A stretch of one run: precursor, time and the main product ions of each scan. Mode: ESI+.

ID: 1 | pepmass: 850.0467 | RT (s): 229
m/z | intensidad
:--- | :---
225.930 | 5
245.938 | 13
246.919 | 4
264.830 | 4
299.148 | 9
319.930 | 6
374.150 | 11
402.127 | 9
449.958 | 5
495.514 | 4
525.161 | 4
583.978 | 4
675.990 | 6
704.928 | 5
808.003 | 100
809.012 | 11
819.145 | 5
850.049 | 23
$$$$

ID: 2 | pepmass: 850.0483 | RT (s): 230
m/z | intensidad
:--- | :---
245.937 | 8
246.921 | 6
299.139 | 7
317.938 | 5
356.140 | 7
374.152 | 6
402.130 | 6
411.941 | 4
431.940 | 4
543.949 | 5
563.971 | 6
675.986 | 8
808.001 | 100
809.005 | 15
810.049 | 4
850.047 | 15
$$$$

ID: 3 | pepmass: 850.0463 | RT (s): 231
m/z | intensidad
:--- | :---
164.957 | 5
175.988 | 6
225.933 | 5
227.924 | 10
228.911 | 5
247.930 | 5
248.916 | 5
370.038 | 4
583.980 | 6
635.973 | 5
655.981 | 6
675.978 | 8
693.983 | 4
778.952 | 5
808.003 | 100
809.004 | 13
850.051 | 18
$$$$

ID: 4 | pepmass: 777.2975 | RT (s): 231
m/z | intensidad
:--- | :---
85.028 | 23
142.940 | 25
225.106 | 21
240.132 | 21
241.133 | 40
243.113 | 24
269.130 | 46
285.124 | 22
299.142 | 60
303.131 | 40
354.172 | 22
374.145 | 41
475.170 | 77
476.166 | 33
477.181 | 47
602.279 | 21
648.869 | 37
693.990 | 74
736.069 | 52
759.297 | 68
775.291 | 34
777.308 | 100
$$$$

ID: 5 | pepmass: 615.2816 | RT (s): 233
m/z | intensidad
:--- | :---
163.149 | 17
164.051 | 22
227.120 | 47
240.121 | 18
255.116 | 87
256.119 | 17
284.091 | 18
299.143 | 82
300.144 | 19
301.118 | 54
313.169 | 26
315.179 | 33
333.950 | 17
411.300 | 22
425.170 | 18
452.248 | 38
454.306 | 18
470.257 | 46
568.223 | 28
586.238 | 16
612.234 | 17
615.279 | 100
$$$$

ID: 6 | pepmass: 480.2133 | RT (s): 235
m/z | intensidad
:--- | :---
81.033 | 10
224.106 | 13
240.129 | 7
271.109 | 12
276.937 | 8
287.137 | 16
299.137 | 19
301.141 | 10
303.127 | 11
306.161 | 13
316.123 | 7
318.162 | 15
329.148 | 9
375.148 | 8
392.203 | 14
412.277 | 10
418.198 | 10
419.223 | 8
445.172 | 9
452.223 | 66
453.218 | 21
480.216 | 100
$$$$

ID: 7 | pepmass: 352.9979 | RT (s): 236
m/z | intensidad
:--- | :---
82.028 | 16
122.062 | 14
178.111 | 17
185.061 | 14
205.102 | 15
209.775 | 16
213.139 | 13
216.131 | 15
240.095 | 14
255.210 | 14
255.945 | 19
273.011 | 16
278.114 | 13
283.055 | 16
293.178 | 20
297.185 | 12
307.062 | 12
310.917 | 12
311.083 | 12
333.203 | 13
351.173 | 12
352.998 | 100
$$$$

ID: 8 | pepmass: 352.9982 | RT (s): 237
m/z | intensidad
:--- | :---
81.033 | 16
101.061 | 16
114.970 | 17
131.067 | 19
146.056 | 16
176.159 | 14
181.076 | 15
190.990 | 13
216.038 | 20
226.887 | 13
240.062 | 15
246.026 | 23
251.129 | 15
256.048 | 19
273.010 | 16
292.111 | 15
293.144 | 13
309.004 | 16
309.060 | 13
345.157 | 14
351.143 | 16
353.000 | 100
$$$$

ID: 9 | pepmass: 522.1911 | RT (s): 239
m/z | intensidad
:--- | :---
112.994 | 9
195.113 | 8
211.088 | 7
229.135 | 6
237.150 | 10
240.119 | 8
241.137 | 6
264.328 | 7
271.147 | 13
299.092 | 9
299.141 | 100
300.137 | 22
309.945 | 6
315.136 | 6
361.006 | 7
434.194 | 7
435.182 | 9
498.501 | 11
502.285 | 7
504.270 | 6
507.275 | 7
507.502 | 19
$$$$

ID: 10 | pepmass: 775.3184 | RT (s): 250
m/z | intensidad
:--- | :---
204.083 | 12
222.120 | 11
226.110 | 11
227.116 | 12
239.122 | 12
241.134 | 23
255.119 | 13
285.126 | 15
296.134 | 17
297.124 | 13
299.141 | 56
300.143 | 39
313.153 | 12
445.159 | 12
475.168 | 35
477.191 | 29
490.213 | 18
502.242 | 19
522.245 | 18
693.989 | 42
736.039 | 27
775.320 | 100
$$$$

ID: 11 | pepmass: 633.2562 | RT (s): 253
m/z | intensidad
:--- | :---
180.102 | 5
225.103 | 8
226.087 | 5
227.091 | 4
239.119 | 4
241.095 | 4
242.107 | 4
253.096 | 5
255.111 | 4
267.117 | 5
269.131 | 5
270.113 | 23
271.109 | 14
285.128 | 5
299.139 | 6
317.152 | 7
345.146 | 100
346.147 | 21
347.126 | 14
369.143 | 6
633.258 | 37
$$$$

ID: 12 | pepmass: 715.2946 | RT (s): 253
m/z | intensidad
:--- | :---
337.117 | 57
338.121 | 14
369.143 | 100
370.147 | 22
$$$$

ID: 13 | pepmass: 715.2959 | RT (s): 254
m/z | intensidad
:--- | :---
337.116 | 36
338.120 | 8
369.143 | 100
370.147 | 18
$$$$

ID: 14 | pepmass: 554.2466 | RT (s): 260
m/z | intensidad
:--- | :---
114.084 | 1
148.008 | 2
163.111 | 1
241.131 | 1
299.142 | 3
447.175 | 1
475.163 | 2
498.485 | 2
500.213 | 17
501.214 | 5
502.217 | 3
503.222 | 2
516.195 | 2
518.224 | 9
519.227 | 2
520.268 | 2
531.750 | 1
536.237 | 16
537.243 | 6
538.277 | 5
551.249 | 1
554.248 | 100
$$$$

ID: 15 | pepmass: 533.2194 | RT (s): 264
m/z | intensidad
:--- | :---
212.092 | 14
225.100 | 12
226.106 | 11
227.118 | 100
228.125 | 16
239.123 | 10
241.134 | 42
253.134 | 13
269.130 | 26
281.130 | 25
287.139 | 17
288.143 | 12
299.142 | 46
300.146 | 16
414.302 | 31
415.299 | 10
445.166 | 12
457.163 | 37
463.172 | 30
475.171 | 86
476.175 | 33
493.243 | 11
$$$$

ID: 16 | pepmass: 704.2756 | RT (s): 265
m/z | intensidad
:--- | :---
211.129 | 9
226.107 | 7
227.119 | 7
237.101 | 10
238.106 | 6
239.121 | 20
253.132 | 7
279.121 | 7
280.119 | 9
281.128 | 29
282.135 | 6
283.109 | 7
284.112 | 9
297.121 | 17
299.139 | 70
300.144 | 9
418.147 | 31
526.248 | 7
565.252 | 9
584.275 | 6
684.319 | 6
704.275 | 100
$$$$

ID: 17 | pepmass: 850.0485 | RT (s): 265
m/z | intensidad
:--- | :---
223.095 | 5
228.915 | 7
236.961 | 5
299.139 | 8
317.937 | 5
451.955 | 5
475.177 | 5
633.640 | 6
675.978 | 5
808.002 | 100
809.004 | 28
846.286 | 4
847.808 | 5
850.045 | 21
$$$$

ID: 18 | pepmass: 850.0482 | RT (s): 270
m/z | intensidad
:--- | :---
227.927 | 6
245.935 | 4
281.128 | 6
299.137 | 10
299.926 | 12
319.926 | 10
335.173 | 5
337.943 | 4
345.151 | 6
359.952 | 5
377.103 | 5
475.174 | 7
477.150 | 4
498.994 | 5
586.285 | 4
655.982 | 5
675.982 | 5
807.920 | 8
808.000 | 100
808.913 | 4
808.999 | 15
850.040 | 20
$$$$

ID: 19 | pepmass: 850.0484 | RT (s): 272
m/z | intensidad
:--- | :---
149.945 | 4
227.117 | 10
227.928 | 8
232.923 | 4
239.122 | 5
245.939 | 10
248.920 | 6
269.129 | 9
281.132 | 6
299.137 | 17
300.144 | 5
301.153 | 4
383.167 | 6
488.297 | 6
563.961 | 7
566.149 | 4
595.247 | 4
675.982 | 7
808.005 | 100
809.001 | 24
845.644 | 5
850.053 | 13
$$$$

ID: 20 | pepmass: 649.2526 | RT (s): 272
m/z | intensidad
:--- | :---
171.020 | 10
180.104 | 12
181.088 | 17
205.153 | 10
209.106 | 23
211.067 | 10
224.105 | 15
226.107 | 19
255.110 | 15
281.127 | 15
285.123 | 10
286.131 | 18
287.110 | 14
287.150 | 15
292.169 | 12
299.136 | 30
300.140 | 16
310.120 | 13
345.144 | 100
616.246 | 13
647.332 | 24
649.250 | 60
$$$$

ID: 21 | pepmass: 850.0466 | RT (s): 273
m/z | intensidad
:--- | :---
207.924 | 5
225.095 | 4
227.930 | 6
245.938 | 8
248.922 | 8
258.970 | 4
299.139 | 12
332.131 | 5
359.950 | 9
430.302 | 6
446.383 | 5
451.951 | 10
488.299 | 5
543.958 | 4
547.140 | 5
603.265 | 4
641.395 | 5
655.979 | 10
675.970 | 8
808.005 | 100
809.009 | 21
850.054 | 13
$$$$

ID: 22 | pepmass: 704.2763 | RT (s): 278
m/z | intensidad
:--- | :---
227.119 | 22
238.112 | 14
239.118 | 33
251.125 | 12
253.127 | 17
281.127 | 23
285.122 | 11
297.125 | 16
299.141 | 30
300.146 | 14
345.145 | 12
372.141 | 13
418.138 | 13
472.302 | 14
497.214 | 14
524.228 | 12
564.186 | 11
583.253 | 14
584.255 | 11
684.273 | 14
697.800 | 12
704.275 | 100
$$$$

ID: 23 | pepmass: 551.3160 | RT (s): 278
m/z | intensidad
:--- | :---
115.961 | 17
162.140 | 26
166.088 | 14
182.062 | 17
187.147 | 18
197.082 | 91
198.111 | 12
209.128 | 12
223.151 | 16
319.247 | 20
337.251 | 25
355.269 | 15
412.284 | 98
413.291 | 35
430.300 | 100
431.303 | 39
454.160 | 12
505.694 | 13
521.154 | 12
527.517 | 16
534.182 | 12
551.317 | 29
$$$$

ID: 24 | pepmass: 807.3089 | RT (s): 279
m/z | intensidad
:--- | :---
180.106 | 4
224.094 | 4
239.122 | 8
241.134 | 24
242.138 | 5
253.129 | 4
271.151 | 6
281.127 | 8
288.144 | 4
299.140 | 14
300.147 | 6
301.154 | 11
327.139 | 4
345.145 | 100
346.149 | 12
457.162 | 10
475.168 | 46
476.177 | 12
807.307 | 20
$$$$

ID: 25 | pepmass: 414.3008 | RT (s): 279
m/z | intensidad
:--- | :---
90.059 | 23
109.088 | 19
130.055 | 27
135.119 | 32
142.946 | 20
154.001 | 36
155.999 | 19
158.083 | 19
166.069 | 19
199.123 | 20
212.104 | 19
212.129 | 18
237.832 | 19
238.152 | 22
257.237 | 20
295.131 | 19
321.259 | 19
336.160 | 66
339.160 | 19
384.683 | 22
412.310 | 32
414.297 | 100
$$$$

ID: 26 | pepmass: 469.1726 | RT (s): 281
m/z | intensidad
:--- | :---
141.020 | 41
159.028 | 23
227.121 | 39
269.130 | 20
271.142 | 18
291.120 | 24
293.074 | 90
294.079 | 37
295.074 | 36
299.138 | 73
300.143 | 17
372.151 | 38
372.655 | 25
406.177 | 28
442.156 | 19
451.158 | 45
451.658 | 32
452.166 | 23
457.163 | 48
460.166 | 26
466.200 | 100
467.202 | 45
$$$$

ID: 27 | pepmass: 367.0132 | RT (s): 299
m/z | intensidad
:--- | :---
81.030 | 5
128.075 | 4
133.103 | 4
161.131 | 4
173.104 | 4
181.042 | 4
181.080 | 4
187.071 | 4
187.101 | 5
198.093 | 5
217.025 | 4
267.211 | 4
291.159 | 4
293.163 | 5
296.129 | 4
299.138 | 5
302.116 | 4
333.160 | 7
357.660 | 5
365.233 | 7
365.319 | 5
367.013 | 100
$$$$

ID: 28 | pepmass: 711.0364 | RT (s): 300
m/z | intensidad
:--- | :---
162.056 | 6
367.013 | 100
368.013 | 17
369.012 | 30
370.125 | 59
371.134 | 6
385.022 | 19
386.030 | 6
$$$$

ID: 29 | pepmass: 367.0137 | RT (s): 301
m/z | intensidad
:--- | :---
84.083 | 14
139.038 | 8
156.078 | 12
167.056 | 10
181.050 | 7
209.077 | 7
214.876 | 7
227.119 | 11
252.144 | 10
254.118 | 12
271.112 | 13
287.173 | 7
296.156 | 8
299.143 | 25
305.181 | 8
325.675 | 21
326.173 | 10
344.075 | 8
347.118 | 11
357.189 | 14
357.683 | 10
367.012 | 100
$$$$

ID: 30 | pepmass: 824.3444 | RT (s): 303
m/z | intensidad
:--- | :---
227.119 | 29
239.120 | 17
253.131 | 14
269.127 | 16
281.128 | 64
282.135 | 17
283.141 | 20
297.124 | 56
299.141 | 86
300.149 | 14
339.134 | 15
473.153 | 21
475.174 | 17
573.255 | 19
583.256 | 25
591.265 | 33
603.266 | 70
741.273 | 13
759.289 | 100
760.288 | 56
761.302 | 35
762.302 | 14
$$$$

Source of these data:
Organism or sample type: Homo sapiens
Mass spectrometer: maXis 4G
Study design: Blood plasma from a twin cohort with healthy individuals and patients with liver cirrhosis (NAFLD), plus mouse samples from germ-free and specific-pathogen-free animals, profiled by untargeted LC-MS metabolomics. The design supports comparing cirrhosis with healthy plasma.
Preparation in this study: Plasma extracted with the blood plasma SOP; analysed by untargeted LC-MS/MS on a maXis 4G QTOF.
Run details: clinical group: liver cirrhosis; material: blood plasma
Dataset: Nobel twin study blood plasma
Keywords: blood, serum, twins, NAFLD, Cirrhosis
